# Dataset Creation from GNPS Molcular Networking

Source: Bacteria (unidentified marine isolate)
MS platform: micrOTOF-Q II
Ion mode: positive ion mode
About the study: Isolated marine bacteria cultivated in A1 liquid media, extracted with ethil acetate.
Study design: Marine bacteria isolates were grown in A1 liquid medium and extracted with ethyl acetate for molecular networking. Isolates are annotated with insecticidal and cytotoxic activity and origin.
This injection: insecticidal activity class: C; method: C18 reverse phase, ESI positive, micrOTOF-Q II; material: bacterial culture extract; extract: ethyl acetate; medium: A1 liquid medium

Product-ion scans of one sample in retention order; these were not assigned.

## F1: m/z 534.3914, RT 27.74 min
m/e | norm. int. (%)
95.0823 | 46
97.1003 | 30
140.1037 | 20
283.1560 | 22
284.8820 | 20
301.1310 | 31
349.1512 | 20
357.1494 | 44
392.3164 | 39
396.2267 | 21
436.4887 | 22
514.3973 | 25
531.3703 | 100
532.4014 | 77

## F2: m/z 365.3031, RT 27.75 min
m/e | norm. int. (%)
96.0886 | 23
100.1041 | 30
103.0499 | 29
107.0550 | 20
266.2412 | 19
277.2049 | 51
280.1747 | 24
293.2484 | 18
295.2265 | 95
347.2022 | 24
348.2794 | 21
349.1489 | 24
360.2159 | 18
363.2864 | 100

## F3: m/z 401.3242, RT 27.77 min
m/e | norm. int. (%)
95.0813 | 14
105.0690 | 6
113.0977 | 6
119.0817 | 5
129.0176 | 7
277.2158 | 64
278.2125 | 19
295.2246 | 100
296.2215 | 17
347.2866 | 9
348.2929 | 7
365.2990 | 62
366.3027 | 12
399.2999 | 19

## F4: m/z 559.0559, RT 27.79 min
m/e | norm. int. (%)
105.0719 | 8
133.0878 | 8
265.1653 | 8
285.2681 | 10
329.3019 | 12
397.2402 | 8
423.3044 | 100
424.3080 | 20
459.2751 | 7
487.4023 | 6
541.3988 | 11
543.3937 | 9
556.5352 | 9
557.4424 | 10

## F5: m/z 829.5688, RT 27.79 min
m/e | norm. int. (%)
206.9213 | 6
295.6782 | 7
349.7784 | 5
374.3012 | 12
384.3020 | 5
422.8203 | 5
423.3061 | 100
424.3069 | 51
425.3016 | 6
429.2529 | 10
444.2119 | 5
472.8671 | 6
481.2563 | 6
720.7661 | 9

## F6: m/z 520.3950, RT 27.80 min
m/e | norm. int. (%)
117.0856 | 100
118.0991 | 17
132.0790 | 33
270.0697 | 31
288.0857 | 79
291.2213 | 35
349.2567 | 43
386.1231 | 17
386.2540 | 21
404.1219 | 22
407.2893 | 55
425.3059 | 25
446.1782 | 21
518.2916 | 29

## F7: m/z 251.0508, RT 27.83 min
m/e | norm. int. (%)
152.0560 | 100
154.0638 | 44
199.9705 | 9
213.9863 | 38
214.1418 | 11
249.1181 | 22

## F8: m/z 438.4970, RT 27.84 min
m/e | norm. int. (%)
118.0621 | 1
133.0796 | 2
143.0694 | 1
270.3108 | 1
271.3088 | 1
315.2872 | 1
324.0856 | 1
386.3048 | 1
410.3274 | 1
421.3464 | 12
422.3480 | 2
424.3618 | 1
436.3348 | 1
438.5010 | 100

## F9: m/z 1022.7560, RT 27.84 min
m/e | norm. int. (%)
97.0637 | 2
99.0755 | 2
117.0867 | 7
291.2302 | 2
349.2478 | 4
398.1685 | 2
407.3083 | 2
423.3217 | 5
523.3862 | 3
657.4545 | 2
755.5534 | 2
1005.7089 | 4
1006.6921 | 4
1022.7502 | 100

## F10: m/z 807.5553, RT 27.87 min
m/e | norm. int. (%)
133.0752 | 38
283.1617 | 35
307.1761 | 24
309.1920 | 26
329.2991 | 91
349.7745 | 26
351.1537 | 24
397.2288 | 30
423.3091 | 30
427.3498 | 26
799.0406 | 29
799.5406 | 42
800.5474 | 23
807.5586 | 100

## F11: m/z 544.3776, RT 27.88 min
m/e | norm. int. (%)
115.0711 | 27
133.0852 | 96
267.1848 | 31
285.2735 | 65
292.0626 | 64
309.1873 | 91
329.2995 | 100
333.1800 | 38
397.2435 | 59
409.3142 | 26
419.2100 | 27
503.3137 | 40
511.3548 | 33
542.1523 | 79

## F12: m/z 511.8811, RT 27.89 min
m/e | norm. int. (%)
95.0799 | 50
105.0688 | 100
117.0786 | 36
269.2451 | 48
311.2935 | 63
327.2022 | 66
339.2299 | 33
349.2570 | 33
374.2989 | 93
375.2104 | 28
378.1547 | 46
495.3742 | 37
509.3332 | 40
509.5261 | 73

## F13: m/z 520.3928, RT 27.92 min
m/e | norm. int. (%)
117.0909 | 100
270.0758 | 53
288.0861 | 46
291.2126 | 41
309.2205 | 12
329.1829 | 12
350.2532 | 13
389.2477 | 12
407.2921 | 29
465.3276 | 28
483.3642 | 18
505.3203 | 13
518.3267 | 19
518.4567 | 16

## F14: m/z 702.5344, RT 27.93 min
m/e | norm. int. (%)
283.2632 | 3
309.1953 | 3
315.2919 | 3
335.1338 | 4
353.2104 | 4
364.2843 | 3
503.3031 | 15
504.2982 | 4
685.5044 | 30
686.5021 | 15
687.4991 | 5
700.2866 | 3
700.4963 | 11
702.5301 | 100

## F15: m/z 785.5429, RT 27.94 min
m/e | norm. int. (%)
133.0789 | 14
265.1585 | 16
285.2820 | 16
309.1840 | 15
329.2996 | 25
353.2285 | 14
373.3046 | 12
423.3040 | 21
471.3313 | 13
617.3414 | 12
649.4537 | 12
777.0242 | 36
777.5422 | 19
785.5362 | 100

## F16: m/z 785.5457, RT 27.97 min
m/e | norm. int. (%)
133.0837 | 28
265.1587 | 13
285.2912 | 15
295.6876 | 16
308.2150 | 15
309.1858 | 12
327.7590 | 31
328.2623 | 14
329.3083 | 28
349.7768 | 23
353.2105 | 16
423.3016 | 18
777.0075 | 21
785.5366 | 100

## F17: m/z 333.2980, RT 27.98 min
m/e | norm. int. (%)
93.0650 | 36
95.0798 | 100
110.0543 | 37
113.0118 | 72
121.0973 | 64
123.0414 | 65
123.1105 | 63
164.1048 | 41
271.2146 | 50
287.9537 | 56
300.1999 | 60
301.2118 | 38
314.0804 | 51
331.1972 | 49

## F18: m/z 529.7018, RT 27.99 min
m/e | norm. int. (%)
133.0842 | 61
271.1208 | 27
291.2335 | 100
292.2315 | 39
309.1921 | 49
327.2022 | 84
328.2100 | 61
329.2045 | 48
331.2580 | 40
359.1998 | 65
485.3754 | 26
510.4117 | 60
513.3840 | 27
527.3165 | 30

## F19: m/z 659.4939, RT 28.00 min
m/e | norm. int. (%)
133.0908 | 8
291.2232 | 11
309.1859 | 8
315.2941 | 9
371.2517 | 11
459.2797 | 73
460.2796 | 16
523.2762 | 7
569.4016 | 10
641.4802 | 100
642.4785 | 46
643.4854 | 8
645.4506 | 9
659.5026 | 74

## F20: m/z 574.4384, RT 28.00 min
m/e | norm. int. (%)
133.0803 | 20
291.2323 | 84
292.2303 | 21
315.1728 | 33
317.2549 | 19
331.2598 | 32
335.2517 | 86
355.2090 | 100
372.2186 | 22
423.2991 | 23
481.3474 | 36
557.4053 | 93
558.4081 | 48
574.4320 | 78

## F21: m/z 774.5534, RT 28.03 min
m/e | norm. int. (%)
105.0654 | 45
123.1181 | 16
135.0966 | 12
255.2343 | 71
283.2714 | 11
311.2489 | 12
352.1926 | 11
423.3073 | 23
431.5089 | 12
740.5084 | 11
757.5402 | 19
758.5198 | 21
759.5159 | 13
774.5588 | 100

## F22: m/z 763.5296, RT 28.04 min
m/e | norm. int. (%)
117.0812 | 13
133.0813 | 10
265.1581 | 13
295.6866 | 15
317.7100 | 13
327.7518 | 19
328.2577 | 10
397.2303 | 11
747.4960 | 13
755.0037 | 29
755.5074 | 26
755.9947 | 12
756.5091 | 10
763.5185 | 100

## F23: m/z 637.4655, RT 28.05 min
m/e | norm. int. (%)
105.0661 | 100
117.0865 | 70
283.2550 | 66
291.2225 | 64
350.2379 | 41
367.2373 | 62
405.3248 | 42
423.2733 | 43
465.3252 | 77
523.2952 | 45
634.4169 | 67
634.5709 | 42
635.3779 | 94
635.5529 | 77

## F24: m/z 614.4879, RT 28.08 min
m/e | norm. int. (%)
291.2276 | 9
311.2520 | 5
315.2907 | 9
327.1938 | 8
371.2226 | 9
399.2247 | 6
415.2487 | 86
416.2489 | 17
525.3876 | 5
597.4560 | 90
598.4578 | 30
599.4568 | 10
601.4289 | 5
614.4803 | 100

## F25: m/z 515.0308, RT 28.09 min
m/e | norm. int. (%)
95.0814 | 16
105.0689 | 29
116.0750 | 11
133.0835 | 19
305.2409 | 11
313.2484 | 13
327.2093 | 15
331.1267 | 12
341.2812 | 14
363.1891 | 11
377.2602 | 60
512.5093 | 59
513.3508 | 31
513.5042 | 100

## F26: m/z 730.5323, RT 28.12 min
m/e | norm. int. (%)
105.0695 | 6
255.2269 | 44
256.2327 | 15
299.2496 | 5
365.1472 | 6
483.2209 | 5
507.2769 | 8
538.4888 | 11
713.4972 | 25
714.4971 | 10
715.4377 | 7
716.5253 | 6
728.4772 | 6
730.5309 | 100

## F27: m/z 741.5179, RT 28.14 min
m/e | norm. int. (%)
133.0869 | 32
285.2750 | 39
305.7447 | 31
309.1954 | 18
318.2102 | 15
329.3060 | 30
371.2249 | 18
372.2874 | 16
397.2382 | 17
423.3049 | 17
732.9975 | 15
733.5026 | 38
739.4739 | 29
741.5100 | 100

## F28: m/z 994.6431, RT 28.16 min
m/e | norm. int. (%)
311.1850 | 30
328.1998 | 72
329.1938 | 25
342.2058 | 50
369.2472 | 27
424.2765 | 29
430.9312 | 30
441.2881 | 32
442.3448 | 26
446.8914 | 24
490.3137 | 30
556.3652 | 23
566.4399 | 23
994.6485 | 100

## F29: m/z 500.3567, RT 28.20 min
m/e | norm. int. (%)
91.0486 | 95
119.0776 | 96
133.0833 | 97
283.1860 | 97
286.2590 | 77
309.1901 | 97
333.1541 | 67
381.3020 | 77
435.2583 | 74
441.3106 | 87
481.3102 | 91
497.3521 | 77
498.3722 | 100
498.5221 | 87

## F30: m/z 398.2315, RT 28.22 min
m/e | norm. int. (%)
109.0955 | 2
121.0273 | 10
149.0208 | 13
252.0677 | 2
266.0760 | 5
268.0927 | 3
277.2236 | 2
296.1262 | 8
357.1477 | 3
363.3103 | 2
369.1930 | 3
380.2591 | 2
396.4525 | 49
398.2297 | 100

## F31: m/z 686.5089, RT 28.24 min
m/e | norm. int. (%)
101.0554 | 9
105.0628 | 7
109.0906 | 6
255.2304 | 48
256.2321 | 25
299.2476 | 8
357.1417 | 6
459.2743 | 7
463.2761 | 10
581.4235 | 6
649.4413 | 7
669.4648 | 40
670.4845 | 17
686.5037 | 100

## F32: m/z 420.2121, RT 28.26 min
m/e | norm. int. (%)
105.0711 | 3
133.0811 | 2
277.2111 | 11
278.2177 | 3
295.2281 | 14
296.2320 | 4
302.0905 | 4
303.0916 | 6
333.2820 | 2
365.3026 | 12
366.3051 | 7
369.2905 | 2
401.4711 | 2
420.2122 | 100

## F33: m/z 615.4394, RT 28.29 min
m/e | norm. int. (%)
133.0831 | 11
291.2278 | 12
349.2531 | 11
357.0612 | 8
399.2387 | 7
415.2490 | 100
416.2530 | 19
417.2430 | 8
465.3422 | 6
597.4539 | 30
598.4577 | 7
599.4579 | 7
601.4360 | 6
613.4082 | 7

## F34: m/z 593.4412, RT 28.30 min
m/e | norm. int. (%)
101.0575 | 36
117.0897 | 32
121.0941 | 38
285.2171 | 27
291.2163 | 47
313.2063 | 33
349.2610 | 49
397.3258 | 32
407.2910 | 28
415.3219 | 35
460.2672 | 30
581.4136 | 29
591.3999 | 100
593.4377 | 35

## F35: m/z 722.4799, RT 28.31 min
m/e | norm. int. (%)
133.0858 | 29
285.2760 | 30
309.1848 | 16
327.7584 | 23
329.3064 | 35
330.2947 | 17
537.4903 | 25
710.9758 | 18
711.4946 | 37
711.9927 | 22
719.4985 | 55
719.9994 | 100
720.5099 | 77
722.4792 | 42

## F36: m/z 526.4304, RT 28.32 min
m/e | norm. int. (%)
133.0855 | 15
265.1624 | 4
283.1709 | 13
301.2667 | 7
311.1866 | 4
315.2951 | 7
327.1981 | 100
328.2028 | 13
329.2034 | 6
465.3732 | 3
509.3968 | 68
510.4050 | 16
511.3967 | 4
526.4363 | 17

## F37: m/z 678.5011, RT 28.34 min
m/e | norm. int. (%)
95.0806 | 1
283.2686 | 1
294.1388 | 1
439.1862 | 2
525.3715 | 2
537.4781 | 15
538.4869 | 8
539.4963 | 1
661.4170 | 2
663.4542 | 3
664.4489 | 2
675.4531 | 2
676.4857 | 3
678.4980 | 100

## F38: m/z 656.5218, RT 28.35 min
m/e | norm. int. (%)
100.0772 | 13
117.0875 | 15
272.1574 | 21
273.1497 | 18
279.1767 | 16
459.2795 | 43
511.4411 | 13
512.4367 | 23
611.4798 | 13
621.4688 | 17
638.5073 | 100
639.4964 | 46
640.5168 | 23
641.4738 | 32

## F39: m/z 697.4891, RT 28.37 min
m/e | norm. int. (%)
117.0919 | 35
133.0879 | 61
274.1754 | 41
285.2777 | 100
309.1868 | 34
327.2009 | 37
327.7614 | 68
328.2570 | 37
329.3027 | 95
349.7720 | 53
590.8574 | 37
688.9666 | 91
689.4711 | 56
689.9869 | 40

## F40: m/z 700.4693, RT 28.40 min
m/e | norm. int. (%)
117.0897 | 17
133.0825 | 34
285.2702 | 59
309.1877 | 17
327.7556 | 23
329.2990 | 40
330.3060 | 18
503.3061 | 19
688.9774 | 24
689.4742 | 53
697.4747 | 27
697.9866 | 100
698.4938 | 42
700.4758 | 55

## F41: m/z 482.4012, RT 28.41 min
m/e | norm. int. (%)
133.0830 | 9
283.1718 | 100
284.1839 | 14
315.2973 | 5
407.3355 | 4
421.3326 | 4
431.3469 | 4
445.2791 | 3
450.4581 | 3
465.3730 | 61
466.3777 | 11
467.3895 | 3
480.2374 | 9
480.3483 | 5

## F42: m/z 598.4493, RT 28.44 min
m/e | norm. int. (%)
255.2325 | 100
256.2390 | 12
283.2653 | 7
371.2215 | 5
387.3161 | 9
453.3284 | 6
461.2639 | 6
546.4239 | 6
581.4165 | 47
582.4229 | 17
583.4330 | 8
596.3528 | 23
596.5284 | 10
598.4514 | 25

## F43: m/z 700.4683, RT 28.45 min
m/e | norm. int. (%)
133.0832 | 67
285.2784 | 70
286.2883 | 23
309.1872 | 29
327.2057 | 21
329.3058 | 60
330.7301 | 22
503.3220 | 25
685.4996 | 100
686.5064 | 39
689.4761 | 39
697.4674 | 72
697.9915 | 70
698.4994 | 61

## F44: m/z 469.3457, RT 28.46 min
m/e | norm. int. (%)
105.0640 | 83
283.1661 | 100
320.0844 | 60
325.2718 | 57
347.2282 | 59
383.3154 | 64
407.2673 | 60
427.2775 | 78
433.3209 | 62
451.3431 | 59
452.3397 | 73
453.3346 | 100
467.3610 | 83
467.5400 | 62

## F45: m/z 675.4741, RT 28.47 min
m/e | norm. int. (%)
133.0839 | 58
265.1606 | 28
285.2729 | 48
305.7411 | 25
327.7600 | 35
329.2999 | 57
330.2952 | 23
349.7707 | 36
353.2132 | 26
537.4808 | 79
568.8496 | 24
666.9558 | 55
667.4449 | 27
675.4758 | 100

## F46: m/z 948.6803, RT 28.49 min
m/e | norm. int. (%)
101.0559 | 100
102.0547 | 46
115.1064 | 20
261.1342 | 19
295.1125 | 19
333.2247 | 29
477.8787 | 17
537.3057 | 16
601.3395 | 16
639.3506 | 18
673.1987 | 16
696.3272 | 23
740.2856 | 17
908.3303 | 17

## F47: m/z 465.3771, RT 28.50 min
m/e | norm. int. (%)
110.0619 | 35
115.0437 | 28
270.2974 | 29
283.1315 | 31
296.1207 | 31
300.1208 | 28
338.8557 | 33
350.1447 | 30
351.2724 | 28
379.2653 | 28
403.1758 | 28
403.3142 | 30
463.3212 | 100
463.5204 | 39

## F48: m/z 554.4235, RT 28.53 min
m/e | norm. int. (%)
107.9683 | 5
133.0852 | 6
255.2298 | 100
256.2318 | 19
270.0268 | 4
299.2493 | 7
327.2311 | 4
371.2242 | 4
537.3964 | 23
538.3967 | 7
539.3943 | 5
551.6196 | 6
552.3487 | 8
552.5704 | 7

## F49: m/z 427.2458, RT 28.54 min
m/e | norm. int. (%)
105.0610 | 2
109.0990 | 3
298.2674 | 2
301.1483 | 7
315.1170 | 12
316.1288 | 2
365.1828 | 2
373.3385 | 2
386.2489 | 2
391.3535 | 16
392.3458 | 2
424.3110 | 2
425.2830 | 11
427.2431 | 100

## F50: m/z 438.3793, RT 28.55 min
m/e | norm. int. (%)
95.0748 | 9
133.0884 | 20
301.1282 | 7
317.1121 | 6
339.2198 | 7
357.1501 | 7
363.3042 | 18
364.3108 | 8
399.2098 | 7
402.3396 | 7
403.3235 | 6
421.3492 | 100
422.3460 | 28
436.2986 | 11

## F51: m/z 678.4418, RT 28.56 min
m/e | norm. int. (%)
117.0860 | 22
265.1640 | 17
285.2753 | 34
329.3078 | 25
330.3102 | 18
353.2174 | 20
397.2415 | 23
537.4845 | 85
538.4871 | 41
663.4448 | 32
667.4587 | 26
675.4860 | 43
675.9741 | 15
676.4894 | 100

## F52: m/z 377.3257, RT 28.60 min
m/e | norm. int. (%)
100.1059 | 48
105.0566 | 100
115.0484 | 48
123.1226 | 48
133.0779 | 62
260.1537 | 46
262.1822 | 55
295.2134 | 50
331.2081 | 49
332.8404 | 48
340.1264 | 51
340.2824 | 62
346.1836 | 54
375.2099 | 46

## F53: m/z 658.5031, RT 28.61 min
m/e | norm. int. (%)
117.0833 | 10
271.2540 | 6
285.2744 | 7
315.2924 | 7
329.2773 | 6
333.1870 | 8
371.2170 | 5
377.2178 | 7
409.3200 | 6
459.2719 | 18
641.4772 | 51
642.4919 | 15
656.4525 | 6
658.4958 | 100

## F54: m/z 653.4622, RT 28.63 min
m/e | norm. int. (%)
117.0895 | 33
133.0876 | 62
265.1597 | 55
285.2754 | 91
309.1846 | 41
327.7593 | 35
329.3030 | 100
353.2145 | 60
397.2379 | 45
546.8403 | 26
547.3379 | 24
644.9461 | 60
645.4475 | 41
653.4654 | 56

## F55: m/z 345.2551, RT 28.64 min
m/e | norm. int. (%)
93.0630 | 22
95.0741 | 21
100.0735 | 21
119.0458 | 27
129.0627 | 26
133.0852 | 19
156.1346 | 100
287.1422 | 21
303.0356 | 22
305.1967 | 20
309.2488 | 43
328.2904 | 19
329.2592 | 19
343.1896 | 48

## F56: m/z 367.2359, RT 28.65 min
m/e | norm. int. (%)
103.0340 | 1
105.0641 | 1
107.0418 | 1
116.0503 | 1
267.1726 | 1
293.1777 | 1
313.2758 | 1
321.2108 | 1
322.2515 | 1
324.3271 | 1
325.2156 | 1
332.2579 | 1
365.2188 | 2
367.2352 | 100

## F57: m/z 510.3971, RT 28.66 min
m/e | norm. int. (%)
95.0811 | 6
109.0947 | 8
117.0652 | 13
119.0785 | 5
255.2288 | 100
256.2317 | 22
270.3122 | 5
283.1677 | 10
299.2563 | 8
333.1758 | 7
473.3128 | 8
491.3320 | 5
493.3656 | 18
508.5453 | 44

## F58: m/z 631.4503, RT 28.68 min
m/e | norm. int. (%)
133.0851 | 37
285.2787 | 46
309.1865 | 13
327.2035 | 12
329.3016 | 34
353.2171 | 20
395.3659 | 28
396.3698 | 22
397.2458 | 21
413.3715 | 100
414.3744 | 49
415.3747 | 15
615.4367 | 15
629.5178 | 13

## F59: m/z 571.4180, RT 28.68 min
m/e | norm. int. (%)
115.0702 | 16
117.0868 | 27
283.1732 | 14
291.2146 | 33
328.1934 | 15
349.2510 | 48
355.2093 | 32
371.2268 | 100
413.3544 | 18
465.3287 | 24
553.4276 | 40
554.4263 | 16
557.4044 | 27
568.3702 | 14

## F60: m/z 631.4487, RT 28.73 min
m/e | norm. int. (%)
117.0893 | 27
133.0840 | 65
285.2731 | 100
309.1887 | 41
327.7513 | 30
329.2998 | 85
353.2130 | 50
397.2333 | 33
413.3689 | 61
414.3775 | 36
441.2671 | 28
524.8181 | 28
622.9356 | 39
631.4399 | 45
